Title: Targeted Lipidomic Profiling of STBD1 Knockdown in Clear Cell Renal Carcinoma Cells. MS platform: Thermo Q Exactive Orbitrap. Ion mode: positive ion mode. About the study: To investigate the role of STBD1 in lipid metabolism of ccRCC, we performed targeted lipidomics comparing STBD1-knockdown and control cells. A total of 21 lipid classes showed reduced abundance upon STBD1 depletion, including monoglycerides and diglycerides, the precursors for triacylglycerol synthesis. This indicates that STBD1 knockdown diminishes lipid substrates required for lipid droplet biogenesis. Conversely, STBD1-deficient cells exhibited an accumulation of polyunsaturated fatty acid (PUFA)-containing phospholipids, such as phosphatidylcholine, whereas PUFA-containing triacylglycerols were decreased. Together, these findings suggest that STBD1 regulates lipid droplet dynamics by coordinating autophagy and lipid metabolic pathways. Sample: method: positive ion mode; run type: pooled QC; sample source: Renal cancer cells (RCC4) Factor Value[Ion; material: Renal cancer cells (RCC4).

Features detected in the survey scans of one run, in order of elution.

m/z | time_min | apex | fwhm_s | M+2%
795.5596 | 8.58 | 2.6e5 | 9 | -
1513.1010 | 8.58 | 2.1e5 | 15 | -
526.4314 | 8.58 | 8.5e4 | 16 | -
848.5392 | 8.60 | 8.4e5 | 9 | 15
860.6161 | 8.60 | 6.6e5 | 12 | -
796.5258 | 8.60 | 6.1e5 | 12 | -
1516.1316 | 8.60 | 4.3e5 | 15 | 50
1538.1132 | 8.60 | 3.6e5 | 6 | -
757.5681 | 8.60 | 2.8e5 | 8 | -
810.5291 | 8.60 | 2.3e5 | 17 | -
759.6441 | 8.60 | 2.0e5 | 14 | -
781.0525 | 8.60 | 1.9e5 | 8 | -
865.5302 | 8.60 | 1.9e5 | 14 | -
712.4881 | 8.60 | 1.8e5 | 8 | -
882.5983 | 8.60 | 1.3e5 | 14 | -
737.5886 | 8.60 | 1.2e5 | 8 | -
781.5893 | 8.60 | 1.0e5 | 6 | -
269.2467 | 8.60 | 4.9e4 | 13 | -
838.5105 | 8.63 | 2.1e5 | 14 | -
549.4880 | 8.63 | 1.2e5 | 11 | -
710.5111 | 8.63 | 1.2e5 | 8 | -
439.2132 | 8.63 | 1.1e5 | 17 | -
837.5465 | 8.63 | 8.2e4 | 8 | -
906.6061 | 8.65 | 8.7e5 | 8 | -
889.5801 | 8.65 | 8.4e5 | 8 | 18
591.5353 | 8.65 | 2.2e5 | 12 | -
746.5085 | 8.65 | 1.8e5 | 8 | -
933.5443 | 8.65 | 1.8e5 | 6 | -
562.5173 | 8.65 | 1.4e5 | 6 | -
704.5537 | 8.65 | 9.4e4 | 8 | -
816.5886 | 8.68 | 5.8e5 | 13 | -
911.5627 | 8.68 | 5.8e5 | 8 | -
820.5846 | 8.68 | 4.4e5 | 8 | -
842.6268 | 8.68 | 3.8e5 | 8 | -
1542.1457 | 8.68 | 2.6e5 | 9 | -
784.6603 | 8.68 | 2.3e5 | 10 | -
1564.1273 | 8.68 | 2.0e5 | 9 | -
525.5953 | 8.68 | 1.5e5 | 6 | -
762.5018 | 8.68 | 1.4e5 | 6 | -
842.5683 | 8.68 | 1.4e5 | 8 | -
1172.8446 | 8.68 | 1.1e5 | 6 | -
663.4548 | 8.68 | 7.9e4 | 6 | -
942.5398 | 8.68 | 7.1e4 | 8 | -
252.2032 | 8.68 | 6.2e4 | 11 | -
822.5415 | 8.71 | 4.9e5 | 11 | -
341.3047 | 8.71 | 4.0e5 | 22 | -
739.5725 | 8.71 | 3.0e5 | 8 | -
794.0607 | 8.71 | 2.5e5 | 10 | -
1078.6526 | 8.71 | 2.0e5 | 8 | -
617.5503 | 8.71 | 2.0e5 | 11 | -
751.5464 | 8.71 | 1.9e5 | 11 | -
518.5654 | 8.71 | 1.8e5 | 6 | -
807.0678 | 8.71 | 1.8e5 | 6 | -
891.5458 | 8.71 | 1.5e5 | 8 | -
866.5286 | 8.71 | 1.3e5 | 10 | -
1568.1636 | 8.71 | 1.3e5 | 14 | -
864.6093 | 8.71 | 1.2e5 | 6 | -
777.5640 | 8.71 | 1.1e5 | 8 | -
239.1483 | 8.71 | 7.4e4 | 10 | -
874.5543 | 8.73 | 7.1e5 | 11 | 15
339.2891 | 8.73 | 3.3e5 | 18 | -
738.5045 | 8.73 | 3.1e5 | 8 | -
864.5247 | 8.73 | 2.3e5 | 8 | -
846.6011 | 8.73 | 1.6e5 | 10 | -
575.5031 | 8.73 | 1.6e5 | 11 | -
1592.1592 | 8.73 | 1.1e5 | 14 | -
1546.0851 | 8.73 | 1.0e5 | 14 | -
1568.0683 | 8.73 | 1.0e5 | 6 | -
1185.8509 | 8.73 | 9.7e4 | 6 | -
352.1080 | 8.73 | 9.0e4 | 13 | -
626.5231 | 8.73 | 9.0e4 | 6 | -
384.3468 | 8.73 | 8.5e4 | 26 | -
492.5501 | 8.73 | 8.4e4 | 8 | -
256.2630 | 8.73 | 7.1e4 | 13 | -
614.4828 | 8.73 | 6.0e4 | 11 | -
868.5865 | 8.73 | 5.1e4 | 8 | -
712.5247 | 8.76 | 4.5e5 | 9 | -
512.5038 | 8.76 | 3.8e5 | 6 | -
846.5400 | 8.76 | 1.3e5 | 23 | -
898.5533 | 8.76 | 1.1e5 | 14 | -
237.1844 | 8.76 | 6.0e4 | 13 | -
518.9605 | 8.79 | 1.5e5 | 6 | -
818.5670 | 8.79 | 1.4e5 | 16 | -
823.6022 | 8.81 | 2.1e5 | 6 | -
776.0979 | 8.83 | 6.9e5 | 10 | -
1560.1769 | 8.83 | 3.3e5 | 6 | 92
833.5523 | 8.83 | 2.3e5 | 19 | -
1512.1805 | 8.86 | 5.0e5 | 9 | -
1511.1719 | 8.86 | 3.3e5 | 9 | -
1521.1590 | 8.86 | 2.7e5 | 13 | -
1485.1614 | 8.86 | 2.2e5 | 6 | -
1523.1165 | 8.89 | 6.9e5 | 4 | -
753.7047 | 8.89 | 6.0e5 | 10 | -
886.6315 | 8.89 | 2.8e5 | 10 | -
607.5075 | 8.89 | 2.8e5 | 6 | -
1470.1320 | 8.89 | 2.6e5 | 10 | -
1148.8826 | 8.89 | 2.2e5 | 9 | -
339.3450 | 8.89 | 1.3e5 | 18 | -
770.5108 | 8.91 | 7.0e5 | 10 | -
632.6690 | 8.91 | 5.4e5 | 7 | -
618.6520 | 8.91 | 4.9e5 | 6 | -
569.5040 | 8.91 | 4.8e5 | 7 | -
575.5852 | 8.91 | 4.1e5 | 6 | -
780.5877 | 8.91 | 2.6e5 | 12 | -
1445.1619 | 8.91 | 2.4e5 | 10 | -
1563.2064 | 8.93 | 3.2e5 | 10 | -
848.6147 | 8.93 | 2.5e5 | 13 | -
778.5380 | 8.93 | 1.9e5 | 6 | -
506.4931 | 8.96 | 7.1e5 | 7 | -
796.5824 | 8.96 | 6.9e5 | 11 | -
796.5272 | 8.96 | 3.3e5 | 6 | -
845.5889 | 8.96 | 1.7e5 | 11 | -
1519.1396 | 8.96 | 1.4e5 | 11 | -
655.5662 | 8.98 | 5.0e5 | 6 | -
764.5206 | 8.98 | 2.8e5 | 7 | -
932.6210 | 8.98 | 2.0e5 | 8 | -
739.6497 | 8.98 | 1.2e5 | 9 | -
889.5786 | 9.01 | 3.3e5 | 6 | -
911.5637 | 9.01 | 2.7e5 | 8 | -
1074.6913 | 9.01 | 1.7e5 | 9 | -
860.5735 | 9.01 | 1.5e5 | 14 | -
735.3317 | 9.01 | 1.1e5 | 8 | -
702.4315 | 9.01 | 7.7e4 | 5 | -
283.2264 | 9.01 | 6.2e4 | 22 | -
540.4475 | 9.01 | 4.3e4 | 22 | -
822.5997 | 9.03 | 5.1e5 | 12 | 23
736.5272 | 9.03 | 3.9e5 | 18 | -
738.5401 | 9.03 | 2.4e5 | 18 | -
862.5529 | 9.03 | 2.2e5 | 8 | -
536.5039 | 9.03 | 1.7e5 | 5 | -
781.6459 | 9.03 | 1.5e5 | 6 | -
274.2737 | 9.03 | 1.5e5 | 28 | -
785.0811 | 9.03 | 1.5e5 | 6 | -
837.5436 | 9.03 | 8.8e4 | 8 | -
773.0802 | 9.03 | 7.3e4 | 8 | -
852.5252 | 9.03 | 7.0e4 | 9 | -
788.5191 | 9.06 | 5.2e5 | 8 | -
810.5008 | 9.06 | 2.0e5 | 6 | -
625.5195 | 9.06 | 1.8e5 | 6 | -
1564.1113 | 9.06 | 1.0e5 | 8 | -
1541.1205 | 9.06 | 9.8e4 | 19 | -
822.5407 | 9.06 | 9.4e4 | 17 | -
538.5197 | 9.06 | 9.3e4 | 19 | -
878.4902 | 9.06 | 8.0e4 | 6 | -
874.5569 | 9.06 | 7.1e4 | 16 | -
678.5064 | 9.06 | 5.0e4 | 8 | -
579.5351 | 9.08 | 6.1e5 | 6 | -
839.5652 | 9.08 | 1.4e5 | 6 | -
648.4959 | 9.08 | 1.2e5 | 8 | -
526.4316 | 9.08 | 1.1e5 | 25 | -
808.5440 | 9.08 | 6.4e4 | 9 | -
496.4210 | 9.08 | 5.7e4 | 20 | -
311.2211 | 9.08 | 5.3e4 | 23 | -
714.5875 | 9.11 | 3.3e5 | 6 | -
681.5820 | 9.11 | 2.0e5 | 6 | -
406.3289 | 9.11 | 1.3e5 | 23 | -
696.5774 | 9.11 | 1.3e5 | 8 | -
728.5191 | 9.11 | 7.9e4 | 19 | -
791.2776 | 9.11 | 5.6e4 | 12 | -
428.3845 | 9.11 | 4.0e4 | 12 | -
764.5554 | 9.14 | 2.4e5 | 15 | -
777.5611 | 9.14 | 2.3e5 | 8 | -
756.5307 | 9.14 | 9.9e4 | 6 | -
313.2372 | 9.14 | 4.2e4 | 15 | -
719.6055 | 9.16 | 3.6e5 | 9 | -
570.5465 | 9.16 | 2.7e5 | 8 | -
710.5609 | 9.16 | 2.2e5 | 6 | -
741.5889 | 9.16 | 1.2e5 | 9 | -
614.4837 | 9.16 | 5.5e4 | 17 | -
708.5438 | 9.16 | 5.0e4 | 15 | -
311.2579 | 9.16 | 3.7e4 | 9 | -
704.5226 | 9.19 | 4.6e5 | 8 | -
909.5449 | 9.19 | 3.2e5 | 9 | -
391.2840 | 9.19 | 1.1e5 | 22 | -
718.6404 | 9.19 | 7.9e4 | 9 | -
910.6335 | 9.19 | 5.8e4 | 6 | -
760.6280 | 9.19 | 5.8e4 | 14 | -
768.4954 | 9.22 | 3.8e5 | 9 | -
1448.0474 | 9.22 | 3.1e5 | 5 | -
583.5084 | 9.22 | 2.8e5 | 8 | -
703.5739 | 9.22 | 2.0e5 | 23 | -
1589.1038 | 9.22 | 1.8e5 | 5 | 59
1499.1177 | 9.22 | 1.8e5 | 5 | -
767.6281 | 9.22 | 1.7e5 | 11 | -
696.4936 | 9.22 | 1.5e5 | 8 | -
825.6482 | 9.22 | 1.4e5 | 8 | -
1612.0860 | 9.22 | 1.3e5 | 6 | -
1477.1357 | 9.22 | 1.1e5 | 5 | -
286.2373 | 9.22 | 8.3e4 | 22 | -
836.4795 | 9.22 | 7.7e4 | 9 | -
235.2052 | 9.22 | 5.6e4 | 22 | -
253.2157 | 9.22 | 5.3e4 | 23 | -
341.2319 | 9.22 | 5.3e4 | 19 | -
745.5603 | 9.22 | 3.9e4 | 9 | -
502.2929 | 9.24 | 2.1e5 | 6 | -
842.6039 | 9.24 | 2.0e5 | 11 | -
484.2824 | 9.24 | 1.9e5 | 8 | -
762.4815 | 9.24 | 1.7e5 | 6 | -
361.2735 | 9.24 | 1.3e5 | 9 | -
841.5787 | 9.24 | 1.1e5 | 6 | -
364.2608 | 9.24 | 1.1e5 | 9 | -
438.3788 | 9.24 | 1.0e5 | 23 | -
256.2630 | 9.24 | 7.2e4 | 14 | -
844.6437 | 9.24 | 6.7e4 | 8 | -
873.5596 | 9.24 | 5.7e4 | 8 | -
1531.0833 | 9.24 | 5.1e4 | 8 | -
1556.1029 | 9.24 | 5.1e4 | 8 | -
820.5823 | 9.27 | 3.0e5 | 15 | -
538.5923 | 9.27 | 2.6e5 | 6 | -
643.5664 | 9.27 | 2.3e5 | 6 | -
1474.0642 | 9.27 | 2.1e5 | 6 | 56
790.5359 | 9.27 | 1.2e5 | 8 | -
300.1442 | 9.27 | 6.3e4 | 19 | -
892.6605 | 9.27 | 6.3e4 | 6 | -
548.5398 | 9.27 | 6.3e4 | 6 | -
771.5659 | 9.27 | 4.8e4 | 6 | -
302.3051 | 9.27 | 4.2e4 | 11 | -
912.6392 | 9.29 | 7.9e5 | 8 | -
522.5974 | 9.29 | 6.2e5 | 6 | -
890.6564 | 9.29 | 4.3e5 | 6 | -
794.5086 | 9.29 | 3.1e5 | 9 | -
762.5430 | 9.29 | 2.0e5 | 8 | -
609.5244 | 9.29 | 1.5e5 | 8 | -
851.6643 | 9.29 | 1.3e5 | 8 | -
1500.0784 | 9.29 | 1.2e5 | 6 | -
510.2977 | 9.29 | 9.7e4 | 6 | -
439.2129 | 9.29 | 8.9e4 | 22 | -
752.5198 | 9.29 | 8.6e4 | 6 | -
862.4957 | 9.29 | 7.1e4 | 6 | -
387.2890 | 9.29 | 7.1e4 | 6 | -
924.5699 | 9.29 | 6.0e4 | 8 | -
314.2686 | 9.29 | 5.0e4 | 14 | -
502.3157 | 9.29 | 4.3e4 | 11 | -
384.3343 | 9.29 | 4.2e4 | 17 | -
233.1897 | 9.29 | 3.8e4 | 20 | -
533.5636 | 9.32 | 2.2e5 | 6 | -
554.5516 | 9.32 | 1.6e5 | 6 | -
926.5854 | 9.32 | 1.1e5 | 8 | -
1530.0820 | 9.32 | 7.7e4 | 9 | -
554.5873 | 9.32 | 6.8e4 | 6 | -
1480.0689 | 9.32 | 6.5e4 | 8 | -
228.1953 | 9.32 | 5.9e4 | 22 | -
913.5778 | 9.34 | 1.9e5 | 8 | -
1528.0634 | 9.34 | 1.1e5 | 5 | -
1503.1445 | 9.34 | 6.4e4 | 23 | -
631.5662 | 9.37 | 8.7e5 | 15 | -
824.5384 | 9.37 | 6.6e5 | 8 | -
806.6057 | 9.37 | 2.8e5 | 6 | -
1490.1131 | 9.37 | 2.5e5 | 5 | -
1506.0859 | 9.37 | 1.2e5 | 6 | -
1516.1292 | 9.40 | 8.4e5 | 8 | -
798.5404 | 9.40 | 8.4e5 | 21 | -
850.5548 | 9.40 | 7.3e5 | 9 | -
704.5579 | 9.40 | 4.5e5 | 12 | -
884.6144 | 9.40 | 4.5e5 | 5 | -
1469.1346 | 9.40 | 3.7e5 | 6 | -
891.5961 | 9.40 | 3.1e5 | 20 | -
770.0609 | 9.40 | 2.6e5 | 6 | -
908.6214 | 9.42 | 2.8e5 | 9 | -
1486.1204 | 9.45 | 8.0e5 | 4 | -
730.5737 | 9.45 | 6.7e5 | 9 | -
783.0710 | 9.45 | 6.6e5 | 11 | -
1623.2123 | 9.45 | 6.2e5 | 11 | -
1504.1658 | 9.45 | 3.6e5 | 8 | -
816.5764 | 9.47 | 6.3e5 | 12 | -
1512.1350 | 9.47 | 5.5e5 | 8 | -
1162.3564 | 9.47 | 5.0e5 | 12 | -
579.5349 | 9.47 | 2.6e5 | 8 | -
1530.1753 | 9.47 | 2.1e5 | 13 | -
812.5421 | 9.50 | 5.7e5 | 18 | -
1576.1438 | 9.50 | 4.1e5 | 9 | -
778.5710 | 9.52 | 4.9e5 | 9 | -
824.6167 | 9.52 | 4.8e5 | 15 | -
799.5439 | 9.52 | 4.7e5 | 21 | -
832.5843 | 9.55 | 6.9e5 | 12 | -
264.2679 | 9.55 | 6.1e5 | 4 | -
1175.3658 | 9.55 | 4.3e5 | 12 | -
1176.8696 | 9.55 | 2.7e5 | 7 | -
756.5866 | 9.55 | 2.5e5 | 15 | -
1594.1797 | 9.57 | 8.6e5 | 11 | 105
1511.1251 | 9.57 | 2.8e5 | 16 | -
1537.1400 | 9.59 | 7.1e5 | 6 | -
551.5872 | 9.59 | 4.7e5 | 4 | -
1188.3718 | 9.59 | 4.3e5 | 11 | -
858.5962 | 9.59 | 4.3e5 | 14 | -
813.9727 | 9.59 | 3.5e5 | 6 | -
804.5767 | 9.59 | 3.4e5 | 12 | -
1201.8819 | 9.59 | 3.1e5 | 7 | -
739.5465 | 9.59 | 3.0e5 | 6 | -
632.5693 | 9.59 | 3.0e5 | 6 | -
817.6140 | 9.59 | 2.4e5 | 8 | -
733.5566 | 9.59 | 2.3e5 | 24 | -
814.0265 | 9.59 | 1.9e5 | 4 | -
714.0545 | 9.59 | 1.7e5 | 8 | -
772.5246 | 9.62 | 4.2e5 | 8 | -
1558.1149 | 9.62 | 2.5e5 | 6 | -
692.5227 | 9.64 | 6.3e5 | 9 | -
702.5412 | 9.64 | 2.9e5 | 11 | -
341.3046 | 9.64 | 1.7e5 | 20 | -
876.5703 | 9.67 | 8.2e5 | 11 | 13
824.5575 | 9.67 | 7.0e5 | 18 | 30
796.0774 | 9.67 | 4.3e5 | 15 | -
792.5919 | 9.67 | 3.2e5 | 9 | -
851.5587 | 9.67 | 3.0e5 | 8 | -
866.5415 | 9.67 | 2.6e5 | 6 | 34
840.5271 | 9.67 | 1.8e5 | 5 | -
619.5656 | 9.67 | 1.7e5 | 8 | -
893.5578 | 9.67 | 1.5e5 | 8 | -
802.5742 | 9.67 | 1.2e5 | 6 | -
755.5750 | 9.67 | 1.0e5 | 8 | -
1510.1685 | 9.70 | 3.5e5 | 5 | -
1536.1849 | 9.70 | 3.1e5 | 6 | -
520.5816 | 9.70 | 1.8e5 | 6 | -
820.5839 | 9.72 | 6.7e5 | 8 | -
546.5245 | 9.72 | 3.7e5 | 6 | -
782.6030 | 9.72 | 3.0e5 | 17 | -
586.5169 | 9.72 | 2.5e5 | 6 | -
564.5356 | 9.72 | 2.1e5 | 6 | -
798.6289 | 9.72 | 1.4e5 | 28 | -
270.2137 | 9.72 | 5.1e4 | 8 | -
758.6060 | 9.75 | 6.2e5 | 22 | -
820.6457 | 9.75 | 5.8e5 | 12 | -
888.6483 | 9.75 | 3.5e5 | 14 | -
748.5267 | 9.75 | 2.6e5 | 11 | -
1478.1135 | 9.75 | 2.3e5 | 8 | 38
842.6268 | 9.75 | 2.2e5 | 8 | -
1548.0963 | 9.75 | 1.9e5 | 14 | 75
840.5873 | 9.75 | 1.1e5 | 6 | -
526.4312 | 9.75 | 8.2e4 | 8 | -
355.2830 | 9.75 | 5.6e4 | 8 | -
1526.1151 | 9.77 | 4.0e5 | 11 | 78
584.5612 | 9.77 | 3.1e5 | 8 | -
755.6057 | 9.77 | 2.8e5 | 6 | -
762.5007 | 9.77 | 2.5e5 | 6 | -
1437.0718 | 9.77 | 2.2e5 | 5 | -
657.5808 | 9.77 | 1.8e5 | 8 | -
1500.0997 | 9.77 | 1.6e5 | 8 | -
536.1651 | 9.77 | 9.8e4 | 24 | -
298.2453 | 9.77 | 5.5e4 | 20 | -
688.5276 | 9.80 | 4.0e5 | 8 | -
1484.0666 | 9.80 | 2.4e5 | 9 | 100
808.6160 | 9.80 | 1.7e5 | 11 | -
817.7972 | 9.80 | 1.4e5 | 9 | -
409.4023 | 9.80 | 1.3e5 | 14 | -
253.2159 | 9.80 | 7.3e4 | 35 | -
790.5319 | 9.83 | 8.5e5 | 6 | -
607.3909 | 9.83 | 8.4e5 | 8 | -
721.5073 | 9.83 | 7.9e5 | 8 | -
627.5359 | 9.83 | 5.5e5 | 6 | -
701.4097 | 9.83 | 5.3e5 | 8 | -
1504.1325 | 9.83 | 4.9e5 | 12 | 39
1462.0843 | 9.83 | 4.6e5 | 6 | 37
1552.1303 | 9.83 | 4.3e5 | 11 | -
778.5882 | 9.83 | 4.2e5 | 4 | -
1440.8946 | 9.83 | 3.6e5 | 6 | -
809.6516 | 9.83 | 3.2e5 | 9 | -
1576.1277 | 9.83 | 2.7e5 | 8 | 54
726.4627 | 9.83 | 1.4e5 | 6 | -
703.5744 | 9.83 | 1.3e5 | 17 | -
416.4098 | 9.83 | 1.3e5 | 8 | -
705.5889 | 9.83 | 1.1e5 | 11 | -
267.1951 | 9.83 | 9.0e4 | 57 | -
281.2471 | 9.83 | 5.3e4 | 37 | -
1488.0998 | 9.85 | 8.4e5 | 7 | 48
706.4954 | 9.85 | 5.1e5 | 6 | -
1530.1491 | 9.85 | 4.7e5 | 11 | 47
1534.0821 | 9.85 | 4.0e5 | 7 | 84
531.4983 | 9.85 | 3.6e5 | 9 | -
799.7870 | 9.85 | 3.1e5 | 11 | -
1463.8784 | 9.85 | 2.6e5 | 6 | -
782.5089 | 9.85 | 2.5e5 | 9 | -
1560.0985 | 9.85 | 2.4e5 | 4 | -
714.5429 | 9.85 | 2.1e5 | 11 | -
774.5414 | 9.85 | 2.0e5 | 12 | -
638.6090 | 9.85 | 1.5e5 | 7 | -
295.2265 | 9.85 | 1.4e5 | 29 | -
1558.0794 | 9.85 | 1.4e5 | 6 | -
1562.1124 | 9.85 | 1.1e5 | 9 | -
256.2632 | 9.85 | 1.1e5 | 40 | -
237.1842 | 9.85 | 1.0e5 | 15 | -
851.6361 | 9.85 | 9.5e4 | 25 | -
656.5454 | 9.85 | 6.5e4 | 21 | -
1510.0826 | 9.88 | 5.7e5 | 7 | -
845.6745 | 9.88 | 2.4e5 | 9 | -
816.5499 | 9.88 | 2.3e5 | 8 | -
785.5887 | 9.88 | 1.8e5 | 18 | -
1532.0662 | 9.88 | 1.8e5 | 11 | -
552.5714 | 9.88 | 1.3e5 | 5 | -
1263.8311 | 9.90 | 7.9e5 | 6 | 30
788.5179 | 9.90 | 5.0e5 | 12 | -
1285.8125 | 9.90 | 3.4e5 | 8 | -
630.6191 | 9.90 | 1.2e5 | 11 | -
283.2265 | 9.90 | 7.5e4 | 56 | -
850.6311 | 9.93 | 1.7e5 | 20 | -
1574.1076 | 9.93 | 1.3e5 | 17 | -
645.5821 | 9.93 | 7.1e4 | 5 | -
859.6012 | 9.93 | 7.1e4 | 12 | -
751.5948 | 9.93 | 6.6e4 | 12 | -
826.5602 | 9.93 | 5.3e4 | 14 | -
339.2895 | 9.93 | 5.0e4 | 12 | -
